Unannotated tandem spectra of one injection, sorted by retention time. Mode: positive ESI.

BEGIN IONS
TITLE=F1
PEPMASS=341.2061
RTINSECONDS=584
163.075 999
341.209 416
105.033 390
295.018 97
294.909 82
281.029 81
134.924 77
259.098 75
211.102 61
234.853 61
252.291 58
265.885 58
222.940 57
311.188 53
END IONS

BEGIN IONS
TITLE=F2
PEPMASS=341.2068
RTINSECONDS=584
341.208 999
163.076 233
105.032 168
106.033 95
301.207 57
339.189 54
252.911 50
224.971 49
296.066 49
257.253 48
261.053 48
163.119 44
308.148 44
318.934 44
END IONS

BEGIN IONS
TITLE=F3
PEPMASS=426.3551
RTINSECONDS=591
426.358 999
223.862 157
387.066 146
407.501 144
288.928 128
338.230 128
354.953 128
135.003 126
282.125 126
380.027 126
319.193 124
355.932 124
302.113 122
375.458 115
END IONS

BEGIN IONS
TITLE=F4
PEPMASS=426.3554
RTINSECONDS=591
426.358 999
121.101 343
379.810 209
291.681 167
148.110 153
367.286 153
135.086 144
135.003 141
288.918 141
107.967 139
333.702 139
161.957 137
293.967 137
252.927 132
END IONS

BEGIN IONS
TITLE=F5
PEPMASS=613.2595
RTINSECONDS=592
557.156 999
558.172 372
264.158 333
582.109 327
438.857 322
227.948 316
523.175 316
364.853 305
367.801 299
473.797 299
376.381 293
551.966 293
436.895 288
458.773 282
END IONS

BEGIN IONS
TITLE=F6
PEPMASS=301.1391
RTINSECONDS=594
301.139 999
268.129 110
212.957 106
281.190 104
201.122 100
174.098 98
189.166 97
207.082 92
172.074 89
231.102 86
148.074 85
187.108 85
258.279 80
276.094 80
END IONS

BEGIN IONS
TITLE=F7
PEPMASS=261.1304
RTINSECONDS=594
261.128 999
259.281 174
161.066 134
171.117 134
101.949 122
195.083 120
259.076 118
146.960 116
185.109 116
222.186 116
177.993 114
248.970 112
153.956 110
213.957 110
END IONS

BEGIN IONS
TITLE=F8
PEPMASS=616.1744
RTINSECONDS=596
616.174 999
557.162 329
613.252 126
581.236 90
614.176 86
559.179 84
326.953 80
614.261 73
466.121 67
507.198 64
529.531 64
444.193 63
394.189 62
98.058 61
END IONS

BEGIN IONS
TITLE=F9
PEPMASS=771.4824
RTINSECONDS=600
771.490 999
501.045 143
375.189 133
647.845 125
384.951 112
536.944 110
495.199 108
697.303 108
541.422 106
477.765 104
547.841 104
480.291 102
544.348 102
611.941 100
END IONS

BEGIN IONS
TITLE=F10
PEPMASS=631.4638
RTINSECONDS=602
327.229 999
328.232 230
631.472 103
571.174 54
560.165 44
329.238 39
564.474 35
476.856 34
448.933 32
581.927 31
532.829 30
326.219 30
463.894 28
528.533 28
END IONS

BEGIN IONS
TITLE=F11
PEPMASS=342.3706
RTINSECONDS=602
342.372 999
211.941 131
109.101 126
309.221 124
325.371 122
300.917 118
205.199 115
288.086 115
285.945 111
174.182 109
318.089 104
164.076 100
301.152 96
254.934 94
END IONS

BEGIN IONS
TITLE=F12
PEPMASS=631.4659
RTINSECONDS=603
327.229 999
328.234 261
631.470 174
329.235 81
345.238 31
573.212 30
135.077 29
558.165 29
606.929 28
434.867 28
551.059 28
264.955 26
456.938 26
135.001 26
END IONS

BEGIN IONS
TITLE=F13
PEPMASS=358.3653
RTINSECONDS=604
358.367 999
340.353 155
341.361 71
303.051 56
232.942 54
177.934 51
155.148 50
154.945 47
203.179 47
303.113 44
273.046 43
293.946 42
269.934 42
126.097 39
END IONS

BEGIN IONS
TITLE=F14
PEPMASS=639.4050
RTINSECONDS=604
639.404 999
337.103 80
553.289 80
633.183 65
327.878 56
155.064 54
232.083 52
327.227 52
417.928 50
135.007 49
370.849 48
338.189 46
555.666 45
554.293 44
END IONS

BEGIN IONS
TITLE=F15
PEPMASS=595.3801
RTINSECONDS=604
595.378 999
416.185 151
318.917 127
327.229 124
184.104 112
228.137 106
331.166 104
344.170 104
509.850 96
555.014 96
360.097 90
450.959 90
450.790 89
279.188 85
END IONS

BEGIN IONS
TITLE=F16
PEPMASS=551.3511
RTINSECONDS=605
551.356 999
466.960 214
465.240 145
477.486 138
214.123 126
324.969 122
504.400 122
533.946 120
354.908 114
368.805 114
287.151 110
397.147 106
509.949 106
243.120 104
END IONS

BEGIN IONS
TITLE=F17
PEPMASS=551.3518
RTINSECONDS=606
551.351 999
308.284 80
527.522 74
142.060 70
214.026 66
186.080 65
466.268 65
502.868 61
398.957 59
315.012 57
379.693 57
263.137 56
348.912 56
294.875 54
END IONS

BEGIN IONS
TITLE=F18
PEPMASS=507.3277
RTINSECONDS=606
507.328 999
453.460 103
425.034 93
422.191 91
203.077 90
494.186 90
272.941 88
461.155 88
233.072 86
341.083 86
285.905 83
313.129 83
418.861 83
286.898 80
END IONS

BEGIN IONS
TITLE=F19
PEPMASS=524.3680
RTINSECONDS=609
524.371 999
184.073 781
104.106 188
124.995 72
506.357 71
507.358 55
522.596 54
457.670 46
521.310 43
469.087 42
505.389 42
267.260 40
185.081 39
186.083 38
END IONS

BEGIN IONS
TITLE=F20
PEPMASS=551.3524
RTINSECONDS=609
551.354 999
127.034 54
398.290 52
199.090 45
208.861 42
485.092 42
500.511 41
325.217 37
466.256 37
281.146 36
304.150 36
218.072 35
496.529 34
527.865 34
END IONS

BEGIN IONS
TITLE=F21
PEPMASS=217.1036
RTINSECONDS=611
217.105 999
174.090 119
152.992 111
199.913 109
154.945 104
193.056 96
184.120 85
136.110 77
192.996 77
197.937 75
153.009 50
160.986 39
END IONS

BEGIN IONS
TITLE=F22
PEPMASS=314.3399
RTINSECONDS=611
314.341 999
189.991 145
244.961 137
158.892 127
162.028 125
260.947 125
258.170 123
115.074 120
137.134 118
258.045 118
289.209 118
233.900 114
295.918 108
268.299 96
END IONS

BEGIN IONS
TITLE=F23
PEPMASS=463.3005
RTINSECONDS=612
463.301 999
377.204 150
283.212 130
382.070 111
288.898 105
111.039 104
176.938 100
203.109 97
355.936 95
186.087 91
443.044 90
404.110 88
171.057 82
439.220 79
END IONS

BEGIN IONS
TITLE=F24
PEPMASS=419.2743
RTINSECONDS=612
419.276 999
251.959 84
340.205 84
210.183 81
135.001 71
230.978 70
304.911 63
156.089 59
294.134 53
270.314 52
378.279 52
295.193 51
339.219 51
371.961 49
END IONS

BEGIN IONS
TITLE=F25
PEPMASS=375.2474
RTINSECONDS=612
375.251 999
317.933 150
317.061 122
299.104 120
273.859 110
372.937 110
197.062 108
278.018 104
306.989 104
106.964 101
279.900 99
282.971 99
111.058 97
342.143 95
END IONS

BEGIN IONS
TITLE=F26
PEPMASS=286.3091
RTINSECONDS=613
286.310 999
284.161 195
221.928 119
217.104 115
226.110 105
284.339 102
213.163 97
198.916 93
267.104 93
134.998 91
181.161 91
197.221 91
262.953 88
249.869 83
END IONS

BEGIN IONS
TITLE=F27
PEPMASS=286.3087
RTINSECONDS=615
286.309 999
268.299 150
253.006 89
213.171 85
188.144 82
189.163 82
270.969 80
264.026 76
256.982 74
284.345 73
209.126 70
212.939 70
107.084 69
143.082 68
END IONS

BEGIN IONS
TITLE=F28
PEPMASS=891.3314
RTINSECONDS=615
622.027 999
270.315 473
623.025 220
271.317 155
477.999 113
318.913 76
135.007 67
746.861 67
710.132 66
654.870 64
540.022 63
556.826 60
415.982 59
644.011 59
END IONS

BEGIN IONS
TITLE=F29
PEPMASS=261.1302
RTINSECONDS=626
261.132 999
228.008 137
187.170 123
169.974 121
203.140 104
218.163 97
149.112 93
192.918 90
217.080 86
220.932 86
238.893 86
228.928 81
254.941 81
259.239 76
END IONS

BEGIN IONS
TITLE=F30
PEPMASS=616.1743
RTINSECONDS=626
616.177 999
557.165 478
558.168 291
498.151 176
297.938 119
530.984 119
556.168 119
559.164 117
160.988 113
233.024 109
384.982 105
492.815 105
543.127 100
449.211 88
END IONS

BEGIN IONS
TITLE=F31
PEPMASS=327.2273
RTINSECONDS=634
327.228 999
325.218 119
180.907 85
286.308 80
272.047 71
283.953 68
221.972 67
270.163 59
223.207 57
224.911 57
287.316 56
256.076 54
97.100 53
198.915 53
END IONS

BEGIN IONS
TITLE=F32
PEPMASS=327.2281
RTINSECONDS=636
327.227 999
234.929 132
297.162 132
285.284 118
256.911 109
105.003 107
288.312 105
288.072 101
144.890 99
286.313 96
291.087 92
282.272 85
262.927 81
325.263 79
END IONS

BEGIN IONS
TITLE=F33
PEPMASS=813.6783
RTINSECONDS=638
184.074 999
361.795 147
520.901 147
715.898 136
701.772 125
627.536 119
232.963 115
303.931 115
105.113 112
714.014 112
722.944 110
304.994 104
582.868 104
791.067 104
END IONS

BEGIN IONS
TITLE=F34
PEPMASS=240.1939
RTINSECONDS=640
240.193 999
178.022 169
129.069 128
218.955 128
102.091 125
156.988 100
183.087 100
END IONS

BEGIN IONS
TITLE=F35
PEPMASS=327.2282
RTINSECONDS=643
327.228 999
286.310 104
189.988 67
325.210 65
107.971 54
220.123 43
245.082 43
242.925 42
285.280 42
270.225 40
285.155 40
262.927 39
314.140 39
288.965 38
END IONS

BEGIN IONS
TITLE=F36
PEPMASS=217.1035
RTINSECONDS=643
217.105 999
115.919 107
146.993 101
157.053 98
162.139 96
203.018 90
135.100 88
157.006 88
214.889 77
182.912 67
132.886 62
167.054 43
171.902 39
END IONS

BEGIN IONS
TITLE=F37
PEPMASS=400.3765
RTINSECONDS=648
311.293 999
400.373 847
312.299 284
115.966 135
212.933 129
360.346 127
349.987 120
311.764 118
315.012 118
341.208 116
234.868 110
100.956 109
319.098 109
175.907 103
END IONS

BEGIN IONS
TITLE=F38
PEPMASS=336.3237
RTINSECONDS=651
319.299 999
301.284 251
137.092 230
151.109 205
226.211 205
147.117 191
178.168 173
97.100 161
238.961 161
163.144 159
303.134 159
313.206 154
302.290 152
107.083 150
END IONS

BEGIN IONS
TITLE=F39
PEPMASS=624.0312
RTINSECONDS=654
622.030 999
540.008 108
393.970 60
455.988 51
558.016 47
475.992 45
624.038 44
331.954 39
413.977 34
541.001 34
477.988 32
415.975 27
351.961 27
274.941 24
END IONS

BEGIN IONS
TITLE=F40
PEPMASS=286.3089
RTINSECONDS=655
286.308 999
232.875 110
284.332 110
229.194 102
185.131 100
214.913 92
112.919 89
117.064 85
266.210 85
199.154 82
219.176 79
242.004 79
238.982 72
237.883 69
END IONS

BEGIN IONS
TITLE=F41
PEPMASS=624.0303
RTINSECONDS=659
622.029 999
540.003 102
558.014 54
477.990 50
455.994 49
331.952 44
475.994 44
415.972 37
393.973 31
478.984 28
413.970 27
624.028 26
541.010 26
245.933 23
END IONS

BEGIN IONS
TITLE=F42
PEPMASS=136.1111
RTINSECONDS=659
136.111 999
121.085 347
120.083 186
106.062 147
134.094 111
109.082 91
100.988 86
118.067 83
124.074 75
107.071 73
98.972 52
122.094 42
END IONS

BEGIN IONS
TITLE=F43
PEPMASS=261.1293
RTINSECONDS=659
261.130 999
227.984 158
218.993 124
203.134 120
219.105 118
201.922 109
243.188 109
223.912 100
203.026 91
259.117 89
233.270 69
202.009 55
END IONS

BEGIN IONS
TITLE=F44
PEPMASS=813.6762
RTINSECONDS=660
184.073 999
813.683 165
811.668 153
715.297 141
132.987 135
160.920 130
459.835 122
810.528 122
186.075 120
368.897 114
563.335 112
470.247 104
606.856 104
753.041 104
END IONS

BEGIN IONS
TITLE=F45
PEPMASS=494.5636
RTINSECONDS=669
494.561 999
324.905 151
371.236 125
452.223 125
270.978 121
272.317 108
436.122 104
454.826 104
313.210 100
135.007 85
388.987 83
472.001 81
489.692 81
410.774 79
END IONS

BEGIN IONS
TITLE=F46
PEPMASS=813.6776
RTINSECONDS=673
184.074 999
813.677 364
226.950 211
810.565 162
522.866 144
185.078 141
670.289 139
551.859 121
729.026 119
710.042 117
772.704 117
304.862 115
146.979 112
375.316 112
END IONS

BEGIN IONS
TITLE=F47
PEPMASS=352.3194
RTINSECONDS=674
335.293 999
352.321 972
336.298 333
307.297 126
125.000 110
91.051 99
135.118 98
95.095 95
135.000 88
149.132 87
109.103 86
169.121 84
225.942 84
137.131 80
END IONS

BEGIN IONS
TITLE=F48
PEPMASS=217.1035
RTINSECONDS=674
217.104 999
164.038 127
187.132 101
191.120 95
211.215 92
165.059 81
197.971 81
215.126 81
97.995 80
160.922 80
211.024 70
209.083 55
212.089 50
172.100 38
END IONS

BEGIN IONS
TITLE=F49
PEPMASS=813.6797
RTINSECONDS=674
184.072 999
813.673 339
372.276 199
688.225 195
512.933 189
600.733 186
768.731 183
617.848 180
264.265 174
486.285 174
811.672 174
524.596 168
769.523 168
443.224 162
END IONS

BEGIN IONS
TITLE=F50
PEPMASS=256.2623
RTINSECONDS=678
256.263 999
190.971 101
225.099 91
132.959 88
183.910 88
167.052 86
199.137 86
161.962 81
199.011 81
216.907 81
150.140 77
102.087 75
179.958 74
213.960 72
END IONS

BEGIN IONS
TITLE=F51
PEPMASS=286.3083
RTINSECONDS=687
286.308 999
266.291 148
195.144 137
158.092 133
147.117 126
139.108 124
247.202 124
206.927 112
274.116 110
284.315 108
171.121 101
135.000 99
180.877 95
233.066 95
END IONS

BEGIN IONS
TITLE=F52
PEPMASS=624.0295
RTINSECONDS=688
622.028 999
540.007 173
393.971 80
475.994 69
558.016 61
624.027 58
415.976 52
477.989 46
413.980 39
351.963 34
333.947 33
331.949 33
229.920 28
204.973 27
END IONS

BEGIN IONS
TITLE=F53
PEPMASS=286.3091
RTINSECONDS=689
286.310 999
133.102 130
220.938 92
172.957 87
253.174 87
271.155 73
173.133 70
189.122 70
242.212 70
185.112 68
147.114 66
145.101 62
224.037 62
160.121 60
END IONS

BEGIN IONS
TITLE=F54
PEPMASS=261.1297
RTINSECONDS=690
261.132 999
219.076 155
255.026 144
254.982 132
152.955 104
189.163 94
222.182 88
232.180 87
238.943 87
131.000 81
248.123 79
219.892 69
198.069 61
259.287 61
END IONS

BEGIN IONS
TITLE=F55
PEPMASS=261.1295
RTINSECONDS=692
261.130 999
259.092 154
157.907 120
240.977 112
150.123 107
203.142 80
184.852 76
END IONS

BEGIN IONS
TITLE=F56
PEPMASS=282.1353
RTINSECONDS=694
252.125 999
241.121 712
222.112 689
242.131 408
215.105 390
229.122 352
282.136 316
223.119 291
264.124 278
259.134 248
208.098 243
209.108 224
243.120 215
214.101 209
END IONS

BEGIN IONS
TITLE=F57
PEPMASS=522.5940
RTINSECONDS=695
522.595 999
472.532 112
481.203 92
271.116 86
393.340 81
520.223 80
158.969 77
463.341 77
184.079 75
350.844 69
270.320 66
416.847 66
283.205 65
424.816 62
END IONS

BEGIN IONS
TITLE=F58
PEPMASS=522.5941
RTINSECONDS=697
522.595 999
378.275 125
497.194 118
353.268 105
447.138 103
107.975 99
135.000 99
393.297 97
304.254 92
468.793 86
419.887 85
383.343 81
284.923 79
485.135 75
END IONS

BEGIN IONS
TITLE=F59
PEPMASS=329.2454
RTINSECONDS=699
329.247 999
267.211 273
133.102 268
119.086 251
145.104 215
185.133 194
159.115 192
311.238 184
169.095 173
121.101 171
313.273 142
135.114 139
257.183 137
293.221 137
END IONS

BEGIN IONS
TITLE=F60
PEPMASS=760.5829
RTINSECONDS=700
184.073 999
760.580 359
577.513 190
373.210 145
270.977 136
135.007 132
570.400 130
284.020 123
517.799 115
373.802 112
454.813 112
656.745 110
310.823 108
367.213 108
END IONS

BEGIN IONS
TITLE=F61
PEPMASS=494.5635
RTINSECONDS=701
494.565 999
324.894 80
368.003 70
221.859 69
233.051 66
243.080 65
423.701 57
270.317 53
288.935 53
256.032 51
424.320 50
343.259 48
370.845 44
433.300 44
END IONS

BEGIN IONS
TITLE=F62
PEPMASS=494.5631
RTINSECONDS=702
494.566 999
432.178 84
421.292 74
456.874 72
245.849 63
242.291 62
298.154 61
479.349 61
247.058 58
471.309 57
220.932 54
389.057 54
271.313 53
390.173 52
END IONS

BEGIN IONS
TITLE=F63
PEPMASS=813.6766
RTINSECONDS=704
184.074 999
813.687 273
811.592 163
315.002 161
185.077 151
747.329 132
507.117 130
125.006 122
756.333 116
630.647 112
140.053 110
361.719 104
645.027 104
716.309 102
END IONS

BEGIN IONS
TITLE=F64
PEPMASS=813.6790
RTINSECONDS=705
184.073 999
813.683 474
185.073 200
325.005 151
768.577 143
376.655 127
571.746 127
768.296 123
687.140 117
811.679 111
418.283 107
196.093 105
327.137 101
303.973 97
END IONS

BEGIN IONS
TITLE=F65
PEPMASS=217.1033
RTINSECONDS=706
217.104 999
164.076 107
154.045 92
160.988 79
148.082 77
174.995 73
207.076 60
185.104 56
158.962 50
END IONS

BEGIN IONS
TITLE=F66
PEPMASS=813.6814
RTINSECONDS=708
184.073 999
813.683 281
98.984 116
309.992 111
184.109 108
396.275 103
185.073 95
542.919 95
183.842 92
432.890 92
640.879 92
772.505 92
442.198 89
365.153 87
END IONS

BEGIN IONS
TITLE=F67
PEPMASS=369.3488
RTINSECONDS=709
369.349 999
147.116 365
189.166 291
133.103 283
149.130 213
287.278 205
91.049 195
161.132 183
135.113 175
121.100 159
119.083 150
211.174 142
326.723 134
184.071 130
END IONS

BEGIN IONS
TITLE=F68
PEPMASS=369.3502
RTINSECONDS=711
369.352 999
257.227 270
243.212 258
149.133 211
161.134 176
148.118 169
109.103 168
119.086 166
105.072 156
173.133 156
135.117 122
175.148 111
270.946 108
91.053 106
END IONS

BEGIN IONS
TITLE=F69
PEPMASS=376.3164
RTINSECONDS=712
376.317 999
154.943 110
270.969 103
319.265 98
256.921 97
258.080 97
331.224 95
281.173 72
349.802 72
272.081 70
172.116 68
362.136 65
259.047 53
312.854 52
END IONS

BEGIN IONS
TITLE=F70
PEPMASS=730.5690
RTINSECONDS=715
184.073 999
589.557 364
730.566 199
591.561 168
640.909 168
308.290 153
125.133 149
226.945 146
380.819 139
137.004 134
302.937 134
303.966 132
323.282 132
358.860 132
END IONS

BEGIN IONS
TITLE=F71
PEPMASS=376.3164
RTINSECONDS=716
376.318 999
295.207 78
212.977 75
332.943 72
107.965 71
306.954 63
116.084 62
275.935 52
310.882 51
310.935 51
328.863 48
174.913 47
239.235 47
172.116 45
END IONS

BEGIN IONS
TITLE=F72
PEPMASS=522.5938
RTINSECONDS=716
522.595 999
500.319 95
254.915 92
173.078 84
270.319 83
438.999 80
186.912 78
423.361 77
200.950 75
278.935 74
184.079 69
453.812 69
404.874 67
184.888 64
END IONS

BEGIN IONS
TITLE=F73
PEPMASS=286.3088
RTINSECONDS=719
286.310 999
135.081 624
137.133 181
107.088 96
268.302 94
269.062 93
136.080 91
242.199 91
247.174 91
149.129 85
223.898 82
284.195 82
121.066 80
284.289 80
END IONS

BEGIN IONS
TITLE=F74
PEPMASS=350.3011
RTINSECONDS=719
309.219 999
303.193 654
149.132 489
327.241 460
277.087 453
348.184 402
265.921 359
348.292 345
271.051 338
325.731 316
335.286 302
342.106 287
311.240 280
265.266 259
END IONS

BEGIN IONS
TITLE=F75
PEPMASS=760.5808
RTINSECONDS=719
184.072 999
760.581 390
98.984 209
185.077 192
758.558 130
304.914 128
345.223 117
661.815 105
522.338 98
758.497 96
375.216 94
485.851 94
350.304 90
475.340 90
END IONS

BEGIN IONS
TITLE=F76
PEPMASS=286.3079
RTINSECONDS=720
286.307 999
244.173 128
149.134 126
97.067 119
151.112 119
221.821 111
121.101 106
245.085 106
121.064 90
119.088 88
187.108 84
222.904 81
144.084 79
135.079 75
END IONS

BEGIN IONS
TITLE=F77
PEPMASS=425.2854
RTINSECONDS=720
425.285 999
226.951 149
328.138 149
200.933 138
408.325 138
217.057 136
169.098 131
301.874 127
423.263 125
407.300 120
423.333 120
280.926 118
308.892 116
212.875 113
END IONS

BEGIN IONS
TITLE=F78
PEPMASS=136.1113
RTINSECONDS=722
136.111 999
121.088 623
120.081 225
106.062 121
95.091 72
134.094 69
108.081 66
124.076 63
115.964 59
117.057 59
122.091 58
118.063 45
END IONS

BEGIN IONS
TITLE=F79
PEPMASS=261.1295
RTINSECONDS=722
261.131 999
220.941 131
205.141 125
199.953 114
203.138 114
244.120 109
245.088 103
198.952 92
204.139 88
135.116 81
259.277 81
197.895 77
207.127 74
222.188 59
END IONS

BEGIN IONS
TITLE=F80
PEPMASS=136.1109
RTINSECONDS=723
136.112 999
121.087 536
120.080 161
134.093 150
122.092 125
117.040 58
93.050 56
119.073 50
123.089 46
END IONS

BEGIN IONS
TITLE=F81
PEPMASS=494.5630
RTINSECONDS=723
494.566 999
285.283 45
421.227 41
287.965 39
135.005 37
381.180 37
279.956 36
288.921 36
315.009 36
492.311 36
222.937 36
250.033 33
345.923 33
290.924 32
END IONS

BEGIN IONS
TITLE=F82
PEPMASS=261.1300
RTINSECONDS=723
261.132 999
259.242 86
117.957 77
203.140 76
186.099 73
251.912 70
240.193 65
222.177 62
174.989 61
END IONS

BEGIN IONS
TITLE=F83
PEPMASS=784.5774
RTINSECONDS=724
184.073 999
782.559 243
784.576 162
252.272 135
125.000 110
184.128 110
698.834 110
331.920 107
478.344 107
514.810 107
496.569 105
247.237 103
714.951 100
488.786 98
END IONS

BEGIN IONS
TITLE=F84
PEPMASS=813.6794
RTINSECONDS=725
184.073 999
813.680 280
811.663 110
125.003 98
185.078 53
811.579 51
104.106 45
556.826 45
754.791 44
158.964 43
797.676 41
120.963 39
347.097 37
264.268 37
END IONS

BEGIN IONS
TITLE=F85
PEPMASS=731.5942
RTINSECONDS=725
184.073 999
589.552 500
731.600 317
590.558 157
591.573 135
308.294 121
185.076 102
426.327 72
134.998 63
382.974 63
592.847 62
253.915 61
325.307 61
86.098 61
END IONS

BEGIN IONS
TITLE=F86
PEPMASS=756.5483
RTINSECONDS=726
184.072 999
756.545 389
570.522 149
578.705 140
753.596 140
287.971 138
670.243 138
752.563 138
120.970 132
128.951 127
314.276 125
404.966 123
754.590 121
91.061 112
END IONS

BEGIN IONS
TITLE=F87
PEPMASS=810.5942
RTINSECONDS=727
184.073 999
810.604 92
807.588 68
426.266 57
342.224 56
633.724 54
442.956 52
478.335 49
501.308 49
463.303 48
505.156 47
146.977 46
186.072 45
767.336 44
END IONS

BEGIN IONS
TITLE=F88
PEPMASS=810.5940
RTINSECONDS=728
184.073 999
810.586 168
185.078 110
124.999 69
502.811 52
662.772 52
328.228 50
99.985 49
146.978 49
226.011 49
522.594 49
271.975 48
341.315 48
580.924 47
END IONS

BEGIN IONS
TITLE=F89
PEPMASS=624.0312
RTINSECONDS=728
622.029 999
540.005 235
393.969 137
477.991 97
455.991 94
475.995 89
558.012 81
541.009 48
415.971 45
373.969 44
624.036 44
310.019 41
333.944 41
413.979 41
END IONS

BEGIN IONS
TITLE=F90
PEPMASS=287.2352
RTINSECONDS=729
135.081 999
287.236 555
115.055 164
149.095 101
137.088 93
121.059 81
162.104 80
136.083 76
123.119 75
163.109 75
95.083 72
107.088 72
179.030 72
179.178 72
END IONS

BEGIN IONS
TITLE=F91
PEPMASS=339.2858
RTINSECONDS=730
339.286 999
135.000 165
133.104 125
270.975 120
337.111 117
185.069 98
205.193 89
287.111 88
265.130 83
337.180 76
199.039 74
139.010 70
201.953 46
212.107 43
END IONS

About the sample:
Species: Actinomyces naeslundii
MS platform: maXis
Medium: SHI medium
Time: 24 h
Material: bacterial culture extract
Project: Actinomyces naeslundi oral isolate
